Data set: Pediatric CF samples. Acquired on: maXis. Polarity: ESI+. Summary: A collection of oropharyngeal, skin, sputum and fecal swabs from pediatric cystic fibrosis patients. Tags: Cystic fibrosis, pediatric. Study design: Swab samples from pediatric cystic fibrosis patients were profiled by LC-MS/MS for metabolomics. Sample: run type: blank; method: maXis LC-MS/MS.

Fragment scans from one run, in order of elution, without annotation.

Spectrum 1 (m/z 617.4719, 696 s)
227.199: 999, 319.188: 192, 309.274: 97, 320.188: 66, 307.182: 59, 471.366: 48, 617.465: 48, 505.331: 46, 615.568: 36, 159.110: 33, 310.275: 30, 615.433: 28, 147.108: 27, 131.084: 25, 228.200: 23, 168.036: 23, 283.263: 23, 353.250: 23

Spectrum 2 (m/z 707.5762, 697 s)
707.577: 999, 227.198: 190, 309.279: 76, 310.279: 70, 643.470: 36, 365.133: 32, 283.265: 27, 705.470: 20, 151.110: 17, 311.283: 17, 366.155: 16, 481.359: 16, 705.545: 16, 705.961: 16, 233.104: 15, 459.327: 15, 221.140: 14, 676.981: 14

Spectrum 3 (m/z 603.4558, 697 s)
319.185: 999, 603.463: 405, 320.188: 144, 317.171: 103, 255.235: 74, 149.129: 70, 135.117: 64, 383.319: 60, 384.313: 60, 503.402: 60, 395.367: 58, 319.239: 55, 601.521: 55, 439.382: 52, 601.440: 52, 277.136: 49, 444.294: 46, 117.092: 45

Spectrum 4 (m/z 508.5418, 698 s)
508.544: 999, 284.294: 225, 466.533: 96, 505.549: 81, 276.147: 71, 506.459: 64, 505.333: 63, 158.966: 55, 505.202: 48, 367.296: 46, 471.367: 40

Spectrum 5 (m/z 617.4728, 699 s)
227.200: 999, 617.473: 112, 307.190: 108, 309.280: 92, 310.280: 80, 615.466: 75, 389.248: 72, 615.583: 63, 228.203: 61, 471.380: 61, 319.185: 60, 615.500: 53, 530.413: 52, 211.096: 51, 303.196: 49, 317.172: 40, 208.082: 35, 241.921: 33

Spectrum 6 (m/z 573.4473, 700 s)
227.199: 999, 291.194: 188, 261.145: 151, 89.060: 95, 287.151: 87, 573.453: 58, 365.133: 57, 571.430: 56, 259.126: 55, 255.228: 52, 228.204: 42, 317.201: 41, 147.017: 39, 139.034: 38, 159.071: 37, 209.117: 37, 509.392: 37, 231.100: 37

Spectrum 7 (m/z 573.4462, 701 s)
227.200: 999, 573.454: 121, 319.223: 90, 261.146: 77, 571.443: 65, 228.200: 52, 263.160: 42, 259.126: 40, 283.266: 38, 287.155: 36, 377.336: 31, 291.196: 31, 205.124: 30, 109.061: 29, 233.117: 29, 167.117: 28, 262.153: 27, 171.114: 26

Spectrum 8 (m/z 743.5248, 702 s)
309.279: 999, 175.134: 458, 233.172: 347, 157.121: 319, 389.252: 301, 117.091: 276, 563.373: 204, 676.580: 195, 737.503: 193, 505.337: 186, 621.416: 167, 467.306: 160, 447.288: 152, 679.470: 146, 496.324: 137, 291.220: 137, 741.559: 127, 743.529: 123

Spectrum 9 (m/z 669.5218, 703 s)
669.519: 999, 385.235: 487, 386.240: 199, 387.251: 197, 599.461: 149, 667.493: 132, 226.950: 107, 383.213: 99, 667.538: 98, 486.390: 65, 325.193: 65, 333.167: 54, 411.240: 54, 311.061: 52, 384.224: 52, 243.133: 52, 311.292: 51, 343.189: 51

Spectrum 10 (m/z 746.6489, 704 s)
309.278: 999, 744.847: 323, 310.282: 162, 525.349: 85, 676.587: 82, 744.504: 80, 677.593: 70, 743.585: 69, 447.290: 65, 381.245: 63, 554.369: 60, 184.072: 58, 467.316: 57, 583.884: 54, 583.390: 52, 505.317: 51, 438.291: 48, 743.548: 48

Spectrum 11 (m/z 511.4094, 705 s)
508.544: 999, 509.544: 544, 227.139: 470, 284.298: 284, 422.468: 237, 285.296: 183, 511.407: 138, 240.264: 101, 467.542: 96, 195.968: 66, 164.921: 54, 508.422: 50, 229.145: 47, 420.443: 47, 302.300: 46, 121.100: 43, 109.105: 41, 381.278: 38

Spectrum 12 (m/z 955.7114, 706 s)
175.131: 999, 233.171: 525, 117.089: 471, 157.120: 448, 101.095: 439, 87.045: 365, 159.135: 317, 360.249: 317, 226.954: 281, 115.074: 275, 953.653: 261, 445.281: 258, 674.492: 258, 738.512: 255, 679.463: 250, 621.417: 212, 952.677: 210, 506.330: 203

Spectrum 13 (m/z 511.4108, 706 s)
227.140: 999, 508.542: 768, 509.549: 561, 240.268: 309, 422.472: 237, 284.293: 178, 511.407: 144, 228.144: 144, 285.305: 131, 423.474: 123, 212.236: 101, 467.527: 96, 105.071: 63, 385.344: 63, 163.148: 53, 100.113: 52, 241.272: 49, 263.957: 49

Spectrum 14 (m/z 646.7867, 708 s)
117.091: 999, 389.248: 821, 233.174: 694, 447.293: 664, 175.132: 569, 563.374: 525, 445.275: 487, 621.419: 467, 115.077: 410, 448.293: 383, 505.332: 370, 273.186: 337, 564.383: 337, 438.282: 321, 99.080: 298, 503.319: 280, 409.263: 269, 622.427: 269

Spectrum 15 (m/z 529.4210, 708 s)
227.200: 999, 529.423: 668, 228.206: 202, 226.952: 123, 95.082: 85, 133.106: 81, 527.451: 61, 93.068: 59, 162.137: 59, 212.001: 53, 239.983: 53, 511.404: 53, 243.128: 49, 435.451: 49, 527.405: 49, 391.212: 49, 283.261: 48

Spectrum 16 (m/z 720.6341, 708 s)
283.262: 999, 307.260: 121, 284.260: 112, 227.200: 105, 239.144: 96, 255.231: 71, 325.271: 65, 183.141: 59, 245.223: 58, 718.517: 53, 347.077: 50, 437.297: 47, 99.081: 46, 308.270: 44, 351.228: 43, 717.571: 42, 310.304: 41, 114.069: 41

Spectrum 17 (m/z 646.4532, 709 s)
447.291: 999, 563.380: 810, 621.412: 809, 117.091: 784, 505.333: 697, 175.132: 695, 233.171: 553, 389.250: 502, 115.073: 443, 438.281: 401, 371.241: 367, 157.124: 329, 291.213: 327, 643.481: 309, 387.241: 288, 467.310: 276, 380.246: 274, 186.125: 265

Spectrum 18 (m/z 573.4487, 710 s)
227.199: 999, 573.445: 405, 233.113: 394, 291.191: 154, 234.118: 119, 261.146: 94, 261.109: 88, 283.265: 65, 571.461: 65, 255.236: 58, 252.208: 47, 197.151: 47, 193.077: 46, 228.199: 44, 259.147: 44, 264.163: 44, 371.171: 43, 538.478: 43

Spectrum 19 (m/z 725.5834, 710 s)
725.586: 999, 723.583: 364, 283.266: 206, 385.231: 92, 411.294: 74, 722.594: 72, 441.292: 71, 377.232: 70, 588.991: 64, 659.554: 63, 438.783: 58, 227.194: 56, 241.162: 55, 129.062: 55, 188.113: 55, 439.292: 54, 517.364: 54, 239.164: 53

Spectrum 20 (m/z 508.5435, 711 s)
508.543: 999, 227.140: 215, 284.295: 212, 466.539: 90, 145.100: 45, 286.288: 41, 105.073: 33, 90.980: 29, 227.170: 27, 109.101: 27, 121.106: 26, 365.144: 24, 119.088: 24, 505.535: 24, 188.147: 22, 315.189: 22, 426.204: 20, 249.882: 20

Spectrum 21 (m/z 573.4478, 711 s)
227.198: 999, 233.113: 401, 573.444: 329, 291.190: 102, 261.142: 85, 283.263: 77, 234.118: 71, 263.165: 56, 148.117: 43, 571.455: 42, 199.111: 40, 215.177: 35, 292.189: 34, 284.267: 31, 439.733: 31, 283.236: 30, 570.605: 29, 337.101: 28

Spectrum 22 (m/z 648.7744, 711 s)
648.768: 999, 447.296: 741, 389.252: 580, 563.371: 495, 233.174: 386, 505.335: 364, 621.418: 363, 337.104: 359, 175.134: 351, 448.300: 274, 564.376: 268, 117.090: 247, 467.310: 220, 244.165: 216, 438.786: 198, 525.354: 191, 186.121: 181, 506.335: 180

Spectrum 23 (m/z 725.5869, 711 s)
725.587: 999, 723.567: 396, 284.270: 218, 151.113: 145, 283.265: 144, 722.583: 131, 469.287: 117, 255.228: 96, 227.199: 71, 621.415: 67, 167.104: 66, 537.342: 64, 448.286: 63, 356.267: 61, 457.364: 61, 679.472: 61, 554.855: 59, 415.331: 58

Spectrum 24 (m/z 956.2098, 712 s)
175.132: 999, 233.173: 739, 956.217: 729, 117.090: 581, 244.167: 511, 679.460: 381, 737.499: 381, 291.216: 368, 273.188: 359, 206.139: 338, 215.147: 321, 302.207: 319, 157.120: 307, 349.260: 305, 853.596: 274, 447.294: 241, 270.707: 232, 621.413: 225

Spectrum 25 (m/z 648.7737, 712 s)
648.772: 999, 447.294: 513, 505.330: 457, 563.374: 360, 389.248: 359, 215.146: 350, 506.335: 286, 621.423: 273, 496.323: 268, 438.290: 239, 291.219: 234, 380.248: 222, 117.091: 215, 255.157: 208, 564.383: 205, 186.123: 202, 337.106: 195, 175.133: 186

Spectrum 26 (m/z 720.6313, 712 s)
283.261: 999, 718.557: 154, 717.519: 127, 227.195: 127, 284.269: 108, 309.280: 69, 307.266: 58, 389.251: 53, 123.119: 50, 133.086: 50, 183.103: 49, 717.597: 49, 284.189: 46, 457.360: 46, 290.187: 45, 147.120: 45, 720.633: 43, 132.992: 42

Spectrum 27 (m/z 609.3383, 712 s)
609.339: 999, 607.500: 159, 328.200: 117, 413.373: 104, 159.116: 91, 105.068: 91, 327.203: 87, 87.045: 86, 123.137: 86, 247.195: 86, 606.471: 77, 299.165: 76, 273.185: 74, 109.034: 72, 125.096: 66, 496.342: 66, 590.566: 66, 329.173: 65

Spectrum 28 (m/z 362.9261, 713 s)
163.077: 999, 90.980: 513, 360.251: 411, 151.114: 360, 91.001: 357, 164.075: 333, 255.155: 333, 227.050: 326, 145.099: 299, 191.149: 289, 215.128: 282, 241.162: 262, 136.089: 211

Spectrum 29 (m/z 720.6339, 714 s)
283.262: 999, 284.268: 182, 307.257: 85, 325.273: 72, 718.580: 69, 717.546: 64, 718.532: 56, 216.922: 52, 621.423: 49, 720.624: 47, 309.277: 46, 113.058: 35, 255.236: 34, 227.195: 34, 125.134: 33, 101.052: 33, 90.067: 32, 164.158: 31

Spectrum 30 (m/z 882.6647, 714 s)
882.672: 999, 879.652: 190, 879.716: 153, 226.956: 144, 309.280: 120, 443.374: 118, 147.012: 109, 864.638: 108, 863.032: 103, 338.954: 95, 633.477: 93, 459.246: 89, 880.662: 85, 516.305: 84, 878.672: 84, 227.159: 82, 395.255: 81, 697.547: 81

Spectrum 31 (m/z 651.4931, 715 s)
648.438: 999, 648.774: 543, 649.106: 382, 648.106: 348, 337.104: 206, 649.438: 161, 651.491: 85, 367.220: 77, 278.248: 59, 369.234: 45, 264.268: 37, 649.537: 34, 145.096: 30, 341.205: 29, 564.381: 28, 648.972: 28, 603.948: 27, 121.102: 27

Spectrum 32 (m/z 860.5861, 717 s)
792.598: 999, 793.596: 389, 794.600: 136, 662.613: 84, 857.627: 83, 857.606: 74, 680.612: 71, 858.629: 62, 663.622: 55, 189.169: 55, 321.217: 43, 795.606: 42, 605.383: 41, 261.161: 40, 278.253: 40, 423.351: 38, 405.147: 38, 284.012: 37

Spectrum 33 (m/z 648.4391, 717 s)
648.442: 999, 447.293: 467, 621.414: 350, 389.249: 339, 563.375: 329, 505.332: 251, 175.131: 244, 409.266: 219, 233.173: 205, 313.194: 201, 467.307: 192, 337.105: 169, 380.246: 165, 438.293: 164, 331.210: 145, 371.240: 137, 351.223: 134, 409.765: 121

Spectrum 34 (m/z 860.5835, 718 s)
792.596: 999, 793.602: 458, 857.615: 152, 857.681: 98, 662.588: 80, 814.577: 70, 815.573: 69, 858.587: 67, 792.536: 63, 697.469: 60, 181.109: 59, 191.146: 58, 858.640: 57, 245.096: 54, 187.141: 54, 531.414: 53, 795.595: 53, 794.586: 53

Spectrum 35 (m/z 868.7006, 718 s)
255.231: 999, 866.662: 640, 868.688: 307, 256.227: 241, 283.260: 159, 866.737: 120, 865.690: 106, 297.277: 92, 583.426: 91, 299.255: 90, 669.495: 86, 157.120: 83, 125.010: 80, 601.475: 78, 353.223: 77, 257.112: 72, 167.104: 71, 823.620: 69

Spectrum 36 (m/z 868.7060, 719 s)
255.231: 999, 866.667: 941, 669.474: 125, 131.073: 117, 216.922: 116, 227.234: 116, 256.234: 111, 226.952: 109, 297.283: 108, 865.579: 92, 307.106: 91, 490.359: 88, 335.217: 85, 672.612: 84, 261.144: 82, 429.312: 82, 529.364: 82, 783.634: 82

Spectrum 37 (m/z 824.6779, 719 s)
255.230: 999, 824.675: 274, 256.231: 145, 283.271: 118, 171.122: 106, 557.792: 103, 161.116: 101, 184.074: 99, 207.209: 98, 692.578: 89, 285.272: 86, 315.276: 82, 272.274: 79, 821.602: 78, 199.141: 76, 213.164: 74, 416.242: 74, 758.547: 74

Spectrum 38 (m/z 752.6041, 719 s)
469.287: 999, 309.274: 869, 749.627: 854, 262.255: 580, 389.258: 548, 467.277: 512, 497.310: 487, 497.363: 472, 445.268: 386, 169.126: 382, 268.954: 368, 471.272: 364, 663.476: 353, 147.115: 346, 195.094: 346, 695.425: 346, 337.103: 343, 376.234: 339

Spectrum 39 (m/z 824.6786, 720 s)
255.229: 999, 824.683: 330, 256.236: 319, 297.273: 182, 283.263: 181, 177.129: 108, 208.100: 102, 822.660: 100, 316.297: 99, 298.281: 97, 821.542: 94, 345.240: 88, 511.404: 88, 822.601: 86, 257.239: 80, 690.559: 79, 504.669: 77, 170.163: 69

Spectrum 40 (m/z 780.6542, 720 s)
255.231: 999, 283.261: 228, 777.587: 214, 297.283: 149, 298.279: 141, 777.543: 135, 193.117: 100, 252.163: 93, 284.272: 93, 778.666: 93, 643.454: 89, 412.363: 85, 648.448: 71, 109.068: 70, 713.516: 69, 253.226: 67, 645.499: 67, 215.139: 65

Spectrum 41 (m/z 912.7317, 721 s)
255.231: 999, 912.724: 296, 89.062: 137, 256.233: 120, 792.574: 120, 909.714: 111, 366.138: 104, 910.722: 96, 433.254: 88, 451.244: 88, 424.108: 84, 639.119: 80, 191.143: 79, 385.238: 79, 711.545: 79, 227.161: 79, 470.869: 77, 722.526: 73

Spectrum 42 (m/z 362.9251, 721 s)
105.035: 999, 163.074: 529, 158.962: 435, 361.210: 214, 101.071: 212, 305.160: 183, 306.211: 173, 163.114: 148, 243.102: 134, 226.947: 124, 361.167: 117

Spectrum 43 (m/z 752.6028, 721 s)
752.609: 999, 165.108: 274, 469.294: 271, 283.264: 207, 749.600: 191, 389.255: 179, 123.119: 174, 584.388: 164, 250.261: 163, 269.253: 161, 749.475: 158, 749.946: 157, 510.419: 156, 245.114: 152, 216.196: 150, 337.237: 150, 231.173: 145, 750.570: 145

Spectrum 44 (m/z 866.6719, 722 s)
255.229: 999, 866.670: 612, 226.952: 123, 283.260: 122, 297.273: 114, 863.664: 92, 473.328: 89, 794.590: 89, 863.626: 87, 256.241: 84, 864.675: 83, 583.427: 81, 513.387: 77, 296.257: 75, 864.612: 75, 184.073: 71, 379.252: 71, 135.116: 70

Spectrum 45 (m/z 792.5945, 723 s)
792.595: 999, 309.278: 71, 736.565: 37, 184.071: 30, 553.854: 26, 789.549: 25, 403.250: 24, 199.149: 23, 144.116: 23, 744.858: 23, 411.276: 22, 553.443: 22, 789.634: 21, 95.091: 21, 189.131: 21, 623.488: 21, 745.523: 20, 318.126: 20

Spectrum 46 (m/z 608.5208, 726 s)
325.218: 999, 351.228: 899, 605.471: 642, 135.118: 503, 149.131: 482, 123.080: 385, 100.115: 378, 195.095: 368, 352.238: 368, 299.079: 360, 155.084: 353, 328.357: 346, 354.289: 346, 147.122: 342, 259.173: 325, 336.142: 314, 136.091: 310, 451.362: 310

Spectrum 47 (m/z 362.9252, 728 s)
163.077: 999, 316.223: 562, 304.143: 526, 275.075: 468, 158.961: 446, 153.093: 410, 226.972: 397, 245.189: 375, 243.096: 370, 149.098: 361, 323.152: 308, 105.038: 299, 90.976: 263

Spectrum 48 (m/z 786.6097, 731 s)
786.618: 999, 184.070: 609, 784.650: 419, 783.631: 328, 445.226: 317, 503.345: 283, 784.573: 233, 621.488: 223, 91.053: 208, 782.622: 204, 783.588: 199, 448.253: 192, 411.383: 177, 186.076: 168, 191.224: 165, 642.483: 160, 197.121: 158, 325.221: 151

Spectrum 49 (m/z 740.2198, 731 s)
233.174: 999, 175.133: 537, 157.120: 516, 737.500: 505, 505.333: 492, 117.090: 474, 389.249: 321, 447.290: 317, 273.184: 317, 621.418: 316, 115.077: 292, 563.374: 273, 186.122: 264, 679.457: 264, 438.284: 239, 255.231: 236, 738.506: 235, 215.141: 222

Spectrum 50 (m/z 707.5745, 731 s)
707.581: 999, 453.298: 160, 310.280: 150, 107.085: 103, 704.557: 103, 187.147: 91, 397.272: 86, 365.139: 80, 145.102: 75, 325.216: 75, 309.283: 74, 92.060: 65, 263.167: 64, 421.307: 64, 121.101: 63, 291.182: 60, 421.332: 59, 152.114: 59

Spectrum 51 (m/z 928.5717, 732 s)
792.593: 999, 793.592: 340, 355.067: 172, 794.601: 140, 226.950: 140, 925.639: 103, 926.664: 94, 311.290: 91, 503.315: 89, 373.105: 80, 309.284: 79, 926.715: 71, 648.796: 70, 446.124: 69, 366.305: 67, 601.318: 66, 795.611: 66, 925.699: 65

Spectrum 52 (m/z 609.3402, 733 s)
609.337: 999, 299.162: 167, 607.499: 127, 466.375: 108, 301.169: 106, 417.028: 95, 283.263: 92, 145.101: 91, 93.067: 90, 508.541: 88, 109.101: 87, 459.306: 80, 107.087: 78, 165.094: 78, 433.350: 78, 607.573: 71, 607.410: 68, 159.127: 66

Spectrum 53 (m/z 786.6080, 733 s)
786.603: 999, 184.073: 438, 226.951: 371, 783.651: 328, 211.100: 316, 491.372: 224, 783.587: 219, 473.290: 217, 784.633: 199, 697.476: 191, 403.250: 186, 151.115: 185, 377.287: 175, 197.226: 173, 291.232: 167, 367.037: 165, 388.260: 165, 472.318: 165

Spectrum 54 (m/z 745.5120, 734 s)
745.505: 999, 737.506: 388, 438.291: 385, 467.304: 311, 117.090: 296, 389.254: 285, 496.331: 280, 157.123: 276, 505.330: 264, 742.590: 257, 743.565: 254, 679.457: 254, 409.264: 246, 496.831: 237, 206.140: 220, 621.412: 211, 244.165: 202, 680.466: 192

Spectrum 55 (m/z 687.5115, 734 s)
403.243: 999, 685.524: 444, 404.242: 233, 283.263: 168, 667.445: 157, 684.553: 134, 235.135: 131, 401.225: 129, 683.577: 128, 446.388: 122, 371.896: 118, 401.259: 117, 279.157: 111, 291.076: 111, 386.238: 110, 375.222: 109, 279.120: 105, 685.434: 101

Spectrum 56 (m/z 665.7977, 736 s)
663.550: 999, 621.411: 72, 157.117: 61, 505.331: 57, 117.092: 54, 447.291: 50, 445.270: 49, 511.413: 46, 389.249: 46, 233.169: 44, 563.373: 42, 622.424: 42, 175.131: 41, 496.331: 33, 409.269: 31, 215.142: 29, 483.348: 29, 383.215: 28

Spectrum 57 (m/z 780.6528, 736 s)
255.230: 999, 283.261: 193, 256.233: 144, 777.587: 109, 297.278: 99, 177.113: 54, 298.280: 50, 284.267: 50, 227.238: 44, 125.090: 44, 778.606: 36, 497.309: 36, 271.265: 30, 234.159: 29, 554.442: 29, 157.119: 28, 113.134: 27, 467.381: 27

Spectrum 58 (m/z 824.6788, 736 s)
255.230: 999, 824.687: 299, 256.236: 143, 283.263: 104, 256.261: 94, 779.575: 89, 297.279: 87, 124.084: 78, 822.628: 69, 226.947: 65, 757.573: 59, 821.602: 59, 281.242: 57, 822.684: 55, 284.265: 53, 780.590: 52, 111.142: 50, 95.054: 46

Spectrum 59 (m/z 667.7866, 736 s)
664.553: 999, 667.790: 619, 665.557: 514, 117.091: 286, 233.178: 281, 389.250: 263, 602.511: 256, 505.327: 242, 409.258: 212, 281.136: 200, 621.415: 188, 390.254: 182, 342.216: 174, 157.120: 169, 99.082: 158, 387.230: 153, 365.130: 152, 115.077: 150

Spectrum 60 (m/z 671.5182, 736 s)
387.248: 999, 671.516: 832, 602.508: 289, 667.791: 288, 563.389: 234, 668.120: 215, 263.123: 204, 281.130: 200, 667.451: 190, 668.786: 184, 669.508: 179, 385.245: 176, 603.522: 169, 668.458: 169, 668.585: 165, 309.273: 155, 388.246: 145, 512.409: 133

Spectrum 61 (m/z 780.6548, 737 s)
255.230: 999, 256.236: 231, 283.262: 157, 780.650: 156, 297.277: 75, 777.597: 70, 778.600: 66, 299.254: 49, 778.659: 46, 226.954: 44, 777.551: 44, 227.197: 44, 383.222: 40, 648.561: 40, 599.501: 39, 137.132: 36, 177.111: 36, 93.070: 35

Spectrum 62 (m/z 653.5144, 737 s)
337.107: 999, 653.517: 753, 369.238: 565, 651.542: 424, 397.294: 162, 309.281: 160, 338.101: 142, 651.493: 130, 215.141: 118, 311.194: 98, 394.256: 94, 387.238: 91, 255.233: 87, 369.196: 87, 109.064: 87, 338.132: 85, 137.134: 83, 127.069: 82

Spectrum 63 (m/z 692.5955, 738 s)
255.231: 999, 689.524: 296, 283.262: 269, 256.229: 252, 667.785: 153, 690.526: 127, 297.278: 110, 158.966: 96, 345.242: 92, 297.252: 91, 411.366: 90, 117.090: 81, 226.952: 79, 255.195: 79, 133.087: 75, 409.270: 70, 668.151: 68, 108.090: 67

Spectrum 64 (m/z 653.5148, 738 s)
653.524: 999, 369.238: 788, 337.104: 476, 651.544: 280, 651.510: 270, 338.105: 223, 341.208: 94, 370.238: 88, 397.264: 87, 371.263: 86, 650.494: 82, 315.156: 79, 397.297: 76, 309.276: 75, 139.108: 75, 311.201: 74, 87.043: 68, 327.255: 67

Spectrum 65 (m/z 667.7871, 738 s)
664.561: 999, 665.554: 815, 667.790: 715, 447.290: 443, 505.332: 377, 389.249: 359, 467.310: 324, 281.137: 284, 621.412: 270, 233.173: 254, 117.090: 240, 226.947: 208, 409.263: 192, 408.259: 170, 563.380: 164, 380.241: 162, 244.171: 158, 564.373: 158

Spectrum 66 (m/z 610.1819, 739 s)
355.067: 999, 309.274: 856, 299.063: 648, 356.070: 465, 239.097: 394, 167.055: 381, 400.982: 332, 357.065: 291, 285.007: 272, 266.996: 262, 221.090: 221, 240.098: 173, 328.196: 173, 283.023: 168, 371.099: 163, 327.186: 162, 300.063: 149, 351.229: 144

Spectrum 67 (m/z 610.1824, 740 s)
355.069: 999, 309.279: 495, 299.061: 440, 239.094: 361, 356.070: 314, 357.065: 228, 167.054: 201, 266.996: 196, 285.005: 194, 286.012: 173, 300.065: 155, 240.096: 147, 303.013: 141, 282.053: 132, 301.056: 132, 419.000: 130, 373.091: 129, 281.050: 123

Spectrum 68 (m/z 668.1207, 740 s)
668.124: 999, 664.557: 946, 447.292: 621, 621.415: 578, 175.133: 483, 389.255: 463, 281.136: 436, 665.556: 424, 467.306: 391, 563.373: 337, 186.123: 331, 505.339: 329, 233.175: 302, 602.505: 286, 448.298: 270, 329.191: 258, 380.237: 258, 438.796: 247

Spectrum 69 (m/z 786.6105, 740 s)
786.613: 999, 784.593: 662, 184.075: 488, 783.584: 476, 783.637: 336, 653.512: 326, 467.395: 281, 784.648: 277, 307.264: 251, 309.280: 235, 277.221: 230, 574.472: 220, 216.925: 207, 139.081: 194, 235.130: 187, 203.180: 185, 308.307: 183, 782.606: 181

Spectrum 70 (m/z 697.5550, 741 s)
697.558: 999, 695.583: 171, 631.459: 159, 401.232: 75, 415.284: 75, 695.512: 70, 387.252: 68, 694.575: 62, 413.297: 60, 255.230: 55, 207.134: 47, 267.150: 44, 439.315: 44, 295.200: 43, 694.469: 43, 695.447: 42, 399.235: 38, 333.202: 38

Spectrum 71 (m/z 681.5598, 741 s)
681.564: 999, 365.132: 236, 337.105: 173, 679.531: 103, 366.145: 71, 284.261: 66, 235.160: 56, 127.084: 55, 443.367: 54, 297.195: 51, 259.150: 51, 657.426: 50, 279.152: 48, 634.285: 47, 98.108: 46, 386.236: 46, 285.266: 45, 355.265: 44

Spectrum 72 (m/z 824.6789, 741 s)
255.230: 999, 824.668: 124, 779.583: 70, 283.260: 68, 298.282: 62, 822.683: 60, 565.419: 57, 129.096: 55, 133.083: 54, 256.318: 52, 821.670: 49, 387.307: 48, 541.401: 46, 349.204: 46, 821.616: 45, 297.280: 44, 256.230: 44, 609.474: 43

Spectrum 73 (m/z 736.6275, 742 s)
255.231: 999, 256.231: 195, 283.260: 113, 297.276: 87, 175.131: 61, 733.545: 57, 621.414: 52, 177.112: 36, 133.086: 35, 215.166: 34, 123.080: 32, 447.290: 29, 554.873: 28, 734.652: 27, 315.289: 27, 209.122: 26, 89.060: 26, 117.093: 25

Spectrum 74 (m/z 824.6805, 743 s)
255.231: 999, 824.682: 219, 256.236: 210, 177.108: 112, 821.652: 98, 183.214: 72, 821.600: 67, 485.276: 59, 227.235: 49, 438.273: 49, 143.111: 48, 297.282: 48, 822.660: 48, 216.923: 44, 159.102: 44, 417.288: 44, 203.183: 43, 323.345: 43
